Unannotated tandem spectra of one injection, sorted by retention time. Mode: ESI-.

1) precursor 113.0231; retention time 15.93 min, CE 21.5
68.994 (100)

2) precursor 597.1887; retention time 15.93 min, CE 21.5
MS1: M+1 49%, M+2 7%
158.974 (100), 115.919 (43), 100.932 (19), 112.984 (16), 68.994 (3), 515.149 (2)

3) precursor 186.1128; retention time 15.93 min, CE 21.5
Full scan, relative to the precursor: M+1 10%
186.113 (100), 125.096 (63), 158.892 (14), 142.896 (10), 127.888 (3), 139.888 (3), 142.094 (3), 169.085 (2), 52.981 (2), 141.903 (2)

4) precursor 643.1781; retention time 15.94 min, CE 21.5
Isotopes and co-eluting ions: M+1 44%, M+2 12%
158.974 (100), 115.919 (41), 100.932 (20), 539.759 (4), 101.113 (3), 203.945 (3), 100.960 (3), 112.093 (3)

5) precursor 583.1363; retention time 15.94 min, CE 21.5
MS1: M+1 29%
144.922 (100), 115.919 (65), 100.932 (36), 112.984 (15), 126.836 (13), 337.994 (13), 83.073 (12), 350.347 (12), 106.906 (12), 91.861 (12)

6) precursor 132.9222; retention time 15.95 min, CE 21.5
115.919 (100), 132.922 (18), 100.932 (7), 116.919 (5)

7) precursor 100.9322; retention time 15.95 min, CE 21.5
100.932 (100), 99.924 (34), 100.925 (31), 101.023 (1), 100.966 (1), 100.901 (1)

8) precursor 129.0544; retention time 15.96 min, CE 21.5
68.934 (100), 68.938 (45), 85.028 (29), 129.054 (16), 99.924 (13), 101.023 (11), 119.940 (5)

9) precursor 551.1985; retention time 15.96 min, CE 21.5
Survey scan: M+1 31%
112.984 (100), 68.994 (8)

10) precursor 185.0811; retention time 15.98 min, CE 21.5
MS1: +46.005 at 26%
141.091 (100), 156.894 (83), 185.081 (74), 140.899 (58), 125.096 (22), 71.024 (19), 123.080 (11), 71.028 (10), 139.888 (7), 141.054 (7)

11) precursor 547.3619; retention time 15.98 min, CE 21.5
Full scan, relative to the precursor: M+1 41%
112.984 (100), 68.994 (12), 305.167 (3), 379.196 (3), 282.250 (3), 292.701 (2)

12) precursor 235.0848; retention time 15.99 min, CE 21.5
145.016 (100), 90.932 (74), 146.958 (62), 202.940 (53), 128.984 (38), 106.927 (36), 173.012 (28), 103.919 (28), 176.025 (23), 91.930 (21)

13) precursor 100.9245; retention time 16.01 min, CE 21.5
100.932 (100), 99.924 (36), 100.925 (32), 100.967 (1), 101.023 (1)

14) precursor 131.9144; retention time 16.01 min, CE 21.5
115.919 (100), 99.924 (7), 100.932 (6)

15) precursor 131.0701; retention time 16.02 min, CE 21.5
113.925 (100), 87.044 (57), 99.924 (38), 131.070 (29), 85.064 (22), 85.028 (7), 69.033 (6), 108.005 (6), 107.919 (5), 113.023 (5)

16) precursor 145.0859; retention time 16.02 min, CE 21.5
115.919 (100), 100.932 (63), 116.920 (11), 101.932 (7), 99.924 (6), 145.086 (4), 83.049 (4), 116.927 (4), 101.060 (3)

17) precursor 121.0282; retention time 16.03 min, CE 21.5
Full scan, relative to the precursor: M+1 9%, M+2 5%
121.028 (100), 70.086 (14), 70.091 (4), 94.028 (3), 75.022 (2), 91.881 (2), 116.116 (2), 92.887 (2)

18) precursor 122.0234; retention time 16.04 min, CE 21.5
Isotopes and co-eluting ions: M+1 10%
122.024 (100), 70.056 (40), 94.028 (37), 91.036 (4), 58.001 (3)

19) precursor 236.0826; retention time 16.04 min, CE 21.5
178.040 (100), 176.024 (82), 103.919 (38), 174.009 (32), 236.083 (20), 135.993 (15), 91.930 (13), 203.941 (10), 162.891 (10), 87.923 (8)

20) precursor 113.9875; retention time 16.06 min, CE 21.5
68.994 (100), 69.998 (86), 97.930 (21), 113.987 (19), 59.049 (4)

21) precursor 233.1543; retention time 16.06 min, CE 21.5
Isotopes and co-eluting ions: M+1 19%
233.154 (100), 97.064 (2), 159.065 (2), 188.941 (2), 83.049 (2), 201.940 (2), 138.880 (1), 96.941 (1), 195.165 (1)

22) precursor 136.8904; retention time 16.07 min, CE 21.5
136.890 (100), 93.033 (23), 93.044 (4), 52.046 (3), 74.953 (3), 100.988 (3)

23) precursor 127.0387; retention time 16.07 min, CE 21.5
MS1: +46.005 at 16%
83.049 (100), 127.038 (88), 96.999 (20), 97.914 (19)

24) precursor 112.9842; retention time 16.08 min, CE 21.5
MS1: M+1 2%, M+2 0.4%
68.994 (100), 112.984 (9)

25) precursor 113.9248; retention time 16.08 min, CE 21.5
113.925 (100), 68.994 (55), 69.998 (47), 97.930 (12), 59.049 (2), 57.033 (1)

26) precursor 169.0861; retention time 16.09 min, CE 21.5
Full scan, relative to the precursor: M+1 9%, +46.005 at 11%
125.096 (100), 169.086 (39), 125.060 (12), 71.049 (8), 83.049 (6), 97.064 (4), 123.080 (4), 55.017 (3), 141.091 (3), 126.099 (3)

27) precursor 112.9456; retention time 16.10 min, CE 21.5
68.994 (100)

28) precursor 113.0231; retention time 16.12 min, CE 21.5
68.994 (100)

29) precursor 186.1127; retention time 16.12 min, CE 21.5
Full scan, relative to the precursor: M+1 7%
186.113 (100), 125.096 (63), 68.882 (17), 158.892 (17), 142.897 (10), 139.888 (6), 142.094 (3), 169.085 (3), 59.012 (2), 141.903 (2)

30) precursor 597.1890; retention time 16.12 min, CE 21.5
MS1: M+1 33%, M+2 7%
158.974 (100), 115.919 (47), 112.984 (13), 100.932 (10)

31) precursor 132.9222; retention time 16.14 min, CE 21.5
115.919 (100), 132.922 (18), 100.932 (7), 116.919 (4)

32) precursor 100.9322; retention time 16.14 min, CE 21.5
100.932 (100), 69.363 (6)

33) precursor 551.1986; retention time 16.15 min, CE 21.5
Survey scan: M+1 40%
112.984 (100), 68.994 (10)

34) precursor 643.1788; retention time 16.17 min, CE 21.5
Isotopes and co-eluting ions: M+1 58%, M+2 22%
158.974 (100), 115.919 (64), 70.920 (22), 100.932 (19), 486.709 (5), 110.888 (4), 275.828 (4), 601.269 (4)

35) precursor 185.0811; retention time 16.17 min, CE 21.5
141.091 (100), 156.894 (100), 185.081 (65), 140.899 (61), 125.096 (23), 123.080 (17), 141.904 (11), 141.055 (7), 138.889 (7), 113.060 (7)

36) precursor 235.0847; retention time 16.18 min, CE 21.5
145.016 (100), 146.958 (48), 90.932 (34), 128.984 (29), 202.941 (27), 103.919 (26), 173.011 (22), 162.109 (18)

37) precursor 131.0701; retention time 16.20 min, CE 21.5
113.925 (100), 87.044 (98), 131.070 (76), 99.924 (43), 85.064 (43), 74.964 (10), 59.081 (10), 74.985 (10), 55.970 (9)

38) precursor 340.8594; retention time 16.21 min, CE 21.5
146.922 (100), 206.874 (76), 75.007 (58), 219.254 (50), 192.928 (50), 163.112 (49), 219.236 (47), 264.836 (35), 218.177 (34), 337.942 (30)

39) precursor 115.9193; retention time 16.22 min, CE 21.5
115.919 (100), 99.924 (12)

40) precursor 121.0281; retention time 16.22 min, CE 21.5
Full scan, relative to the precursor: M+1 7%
121.028 (100), 70.538 (14), 94.028 (6), 89.714 (2), 70.457 (2), 82.533 (2), 64.849 (2)

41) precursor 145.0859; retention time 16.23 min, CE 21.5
115.919 (100), 100.932 (37), 116.919 (12), 145.086 (10), 101.059 (8), 83.049 (7), 99.924 (5), 116.927 (5), 99.080 (4), 101.933 (2)

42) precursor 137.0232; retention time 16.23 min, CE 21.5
137.023 (100), 93.033 (99), 93.044 (15), 108.021 (14), 53.028 (12), 51.979 (11)

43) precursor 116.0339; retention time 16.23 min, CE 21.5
99.924 (100), 73.028 (7), 100.924 (4)

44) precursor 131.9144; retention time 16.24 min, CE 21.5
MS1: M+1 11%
115.919 (100), 99.924 (9), 100.932 (5)

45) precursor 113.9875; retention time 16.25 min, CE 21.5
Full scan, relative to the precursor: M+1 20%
68.994 (100), 69.998 (88), 113.988 (15), 97.930 (12), 59.049 (3), 57.033 (3)

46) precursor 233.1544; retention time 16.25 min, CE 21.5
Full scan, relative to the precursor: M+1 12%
233.154 (100), 159.065 (3), 188.942 (1), 181.160 (1), 72.877 (1), 120.080 (1)

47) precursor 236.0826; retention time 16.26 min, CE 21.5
178.040 (100), 176.024 (72), 174.009 (30), 91.930 (28), 236.085 (16), 103.918 (12), 190.928 (10), 185.230 (9), 191.208 (9), 225.127 (9)

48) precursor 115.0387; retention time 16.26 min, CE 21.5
99.924 (100), 68.994 (64), 97.930 (15), 115.039 (9), 71.049 (7), 89.868 (4), 69.997 (4)

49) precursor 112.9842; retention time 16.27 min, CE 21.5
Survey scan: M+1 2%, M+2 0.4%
68.994 (100), 112.984 (10)

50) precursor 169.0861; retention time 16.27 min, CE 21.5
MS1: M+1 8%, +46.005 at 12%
125.096 (100), 169.086 (43), 71.049 (8), 125.059 (7), 97.065 (6), 123.080 (3), 85.069 (2)

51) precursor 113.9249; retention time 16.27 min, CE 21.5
68.994 (100), 69.998 (79), 113.925 (64), 70.932 (8), 97.930 (8), 59.049 (4), 70.937 (3), 70.028 (2)

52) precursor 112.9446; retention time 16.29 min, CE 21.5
68.994 (100)

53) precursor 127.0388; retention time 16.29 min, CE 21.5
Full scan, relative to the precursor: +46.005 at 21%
83.049 (100), 127.039 (45), 76.035 (15)

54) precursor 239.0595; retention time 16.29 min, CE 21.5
223.028 (100), 195.138 (43), 154.062 (7), 149.009 (5), 120.925 (5), 209.148 (5), 75.923 (5)

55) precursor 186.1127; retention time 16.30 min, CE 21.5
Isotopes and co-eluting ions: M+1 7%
186.113 (100), 125.096 (69), 158.892 (8), 142.094 (3), 142.897 (3), 143.070 (2), 99.924 (2), 116.924 (2), 127.888 (2), 55.072 (2)

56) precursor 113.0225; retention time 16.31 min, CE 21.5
68.994 (100)

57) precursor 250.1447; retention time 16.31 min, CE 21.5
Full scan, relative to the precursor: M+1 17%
250.144 (100), 70.181 (20), 103.919 (3), 134.986 (3), 53.521 (2)

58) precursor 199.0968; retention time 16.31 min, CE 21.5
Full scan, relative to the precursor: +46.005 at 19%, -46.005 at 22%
199.097 (100), 155.107 (81), 156.894 (35), 96.925 (23), 137.096 (22), 127.112 (12), 110.941 (10)

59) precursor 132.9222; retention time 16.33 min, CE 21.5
115.919 (100), 132.922 (20), 100.932 (5), 116.920 (4)

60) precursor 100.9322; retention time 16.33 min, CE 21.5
100.932 (100), 100.925 (38), 99.924 (33), 101.023 (1)

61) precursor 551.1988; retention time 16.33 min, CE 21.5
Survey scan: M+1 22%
112.984 (100), 68.994 (11)

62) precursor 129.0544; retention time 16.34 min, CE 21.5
68.883 (100), 68.879 (99), 85.028 (36), 129.055 (19), 99.924 (17), 101.023 (15), 84.983 (8), 56.919 (7), 115.849 (7), 84.938 (6)

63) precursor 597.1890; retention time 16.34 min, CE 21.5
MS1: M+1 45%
158.974 (100), 115.919 (44), 71.083 (14), 100.932 (12), 112.984 (11), 71.087 (11), 550.519 (11), 257.939 (6), 56.939 (4), 587.997 (4)

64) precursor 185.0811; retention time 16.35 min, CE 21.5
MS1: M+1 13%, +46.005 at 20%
141.091 (100), 185.081 (68), 156.894 (43), 140.899 (42), 125.096 (29), 123.080 (13), 90.936 (6), 57.032 (6)

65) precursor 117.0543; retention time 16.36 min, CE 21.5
99.924 (100), 73.028 (18), 100.924 (13), 117.054 (4)

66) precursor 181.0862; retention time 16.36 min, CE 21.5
136.982 (100), 181.086 (61), 112.984 (34), 137.059 (24), 71.084 (23), 139.075 (22), 86.985 (15), 71.080 (12), 164.888 (11), 137.096 (9)

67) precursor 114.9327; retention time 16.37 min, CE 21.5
114.933 (100), 99.924 (69), 68.994 (54), 97.930 (13), 71.078 (11), 71.074 (7), 59.012 (4), 95.997 (3)

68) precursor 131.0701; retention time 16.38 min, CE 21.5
87.044 (100), 70.065 (75), 113.925 (70), 131.070 (66), 85.064 (49), 99.924 (34), 113.024 (14), 78.093 (10), 52.962 (9), 75.998 (8)

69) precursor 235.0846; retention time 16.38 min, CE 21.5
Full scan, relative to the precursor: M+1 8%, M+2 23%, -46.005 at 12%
145.015 (100), 146.958 (83), 90.932 (69), 128.984 (42), 202.940 (36), 173.011 (29), 102.932 (28), 182.162 (24), 62.952 (21), 55.029 (21)

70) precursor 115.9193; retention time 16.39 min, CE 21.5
115.919 (100), 99.924 (13), 97.930 (1)

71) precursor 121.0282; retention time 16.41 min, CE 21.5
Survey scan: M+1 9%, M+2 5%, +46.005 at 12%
121.028 (100), 70.088 (20), 94.028 (5), 50.062 (2), 71.040 (2)

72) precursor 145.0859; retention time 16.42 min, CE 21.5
115.919 (100), 100.932 (38), 116.919 (13), 145.086 (9), 101.059 (9), 83.049 (6), 99.080 (6), 99.924 (4), 116.927 (4), 101.932 (3)

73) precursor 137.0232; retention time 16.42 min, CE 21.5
69.961 (100), 137.023 (86), 93.033 (79), 93.044 (15), 53.028 (9)

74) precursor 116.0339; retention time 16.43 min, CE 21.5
99.924 (100), 73.028 (6), 100.925 (5)

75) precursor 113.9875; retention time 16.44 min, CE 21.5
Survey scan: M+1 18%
68.994 (100), 69.998 (79), 113.988 (18), 97.930 (11), 59.049 (3)

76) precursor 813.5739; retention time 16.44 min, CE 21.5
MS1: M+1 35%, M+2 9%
269.249 (100), 279.233 (62), 253.094 (6), 726.520 (5), 421.771 (4), 173.914 (4), 235.081 (4), 191.832 (4), 137.164 (4)

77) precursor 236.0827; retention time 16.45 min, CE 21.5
178.040 (100), 176.024 (63), 91.930 (25), 174.009 (24), 107.925 (21), 236.083 (18), 103.919 (16), 135.993 (10), 66.914 (7)

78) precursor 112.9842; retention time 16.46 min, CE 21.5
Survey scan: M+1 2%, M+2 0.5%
68.994 (100), 112.984 (10)

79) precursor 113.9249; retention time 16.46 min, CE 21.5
68.994 (100), 69.998 (88), 113.925 (83), 97.930 (14), 59.049 (4)

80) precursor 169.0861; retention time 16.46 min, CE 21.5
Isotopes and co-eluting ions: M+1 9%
125.096 (100), 169.086 (50), 70.934 (12), 97.064 (7), 125.060 (7), 71.049 (6), 123.080 (4), 126.099 (3), 83.049 (3), 141.091 (3)

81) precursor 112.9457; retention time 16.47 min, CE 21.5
68.994 (100)

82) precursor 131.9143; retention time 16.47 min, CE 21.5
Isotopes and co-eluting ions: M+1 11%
115.919 (100), 100.932 (5), 99.924 (4)

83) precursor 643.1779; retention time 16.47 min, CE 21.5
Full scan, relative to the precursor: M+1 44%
158.975 (100), 115.919 (56), 100.932 (24), 330.701 (6), 416.275 (6), 226.897 (5), 598.607 (5), 502.456 (5), 307.352 (5), 266.984 (5)

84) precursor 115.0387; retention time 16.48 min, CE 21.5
99.924 (100), 68.994 (34), 97.930 (11), 71.081 (8), 71.085 (6), 71.049 (3), 71.075 (2), 98.023 (2), 61.074 (2)

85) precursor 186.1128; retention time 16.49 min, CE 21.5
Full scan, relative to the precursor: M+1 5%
186.113 (100), 125.096 (62), 158.892 (9), 142.897 (6), 139.888 (4), 127.888 (3), 142.094 (3), 169.087 (2), 141.904 (2), 98.129 (2)

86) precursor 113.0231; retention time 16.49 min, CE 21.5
68.994 (100)

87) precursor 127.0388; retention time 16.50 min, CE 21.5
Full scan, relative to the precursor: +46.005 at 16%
83.049 (100), 127.039 (51), 82.937 (21), 53.978 (19)

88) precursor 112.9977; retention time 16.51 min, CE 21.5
68.994 (100)

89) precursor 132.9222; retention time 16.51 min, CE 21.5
115.919 (100), 132.922 (18), 100.932 (6), 116.920 (5)

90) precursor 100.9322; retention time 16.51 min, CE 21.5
100.932 (100), 57.033 (1)

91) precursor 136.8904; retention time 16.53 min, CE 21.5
136.890 (100), 70.057 (21), 93.033 (17)

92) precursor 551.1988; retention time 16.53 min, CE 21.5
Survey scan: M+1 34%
112.984 (100), 68.994 (11), 305.302 (3), 342.080 (3), 249.943 (3)

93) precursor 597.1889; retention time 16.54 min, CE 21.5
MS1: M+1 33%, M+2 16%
158.974 (100), 115.919 (48), 100.932 (16), 112.984 (13), 568.331 (3), 308.165 (3), 447.507 (3), 472.409 (2)

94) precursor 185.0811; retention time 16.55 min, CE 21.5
156.894 (100), 141.091 (94), 185.081 (74), 140.899 (69), 125.096 (27), 123.080 (11), 127.888 (11), 139.889 (10), 167.070 (7), 58.988 (7)

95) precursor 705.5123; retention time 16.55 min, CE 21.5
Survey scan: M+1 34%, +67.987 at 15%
70.903 (100), 279.233 (40), 420.408 (19), 449.530 (18)

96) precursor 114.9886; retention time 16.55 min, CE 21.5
99.924 (100), 68.994 (22), 97.930 (12), 114.988 (3), 69.998 (2)

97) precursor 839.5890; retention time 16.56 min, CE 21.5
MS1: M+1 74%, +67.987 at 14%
279.233 (100), 295.264 (84), 253.093 (11), 457.473 (7), 434.981 (6)

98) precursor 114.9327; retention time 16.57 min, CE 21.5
114.933 (100), 99.924 (69), 68.994 (17), 97.930 (13), 71.077 (5), 71.049 (2), 71.073 (2), 59.013 (2), 52.975 (1)

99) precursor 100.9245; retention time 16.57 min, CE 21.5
100.932 (100), 99.924 (34), 100.925 (30), 100.965 (1), 101.023 (1), 100.902 (1), 100.896 (1)

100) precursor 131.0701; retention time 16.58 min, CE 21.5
113.925 (100), 87.044 (56), 70.064 (51), 99.924 (38), 131.070 (33), 85.064 (18), 81.037 (7), 98.938 (7), 70.060 (7), 103.855 (5)

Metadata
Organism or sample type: Solanum lycopersicum
Acquired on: Thermo Q Exactive Plus Orbitrap
Study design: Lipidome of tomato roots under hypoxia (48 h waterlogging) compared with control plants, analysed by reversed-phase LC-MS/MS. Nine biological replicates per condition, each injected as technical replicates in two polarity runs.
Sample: material: roots; extract: isopropanol/chloroform/methanol lipid extraction; method: C30 reversed phase, negative mode; strain: Moneymaker; treatment: control (no waterlogging)
Study: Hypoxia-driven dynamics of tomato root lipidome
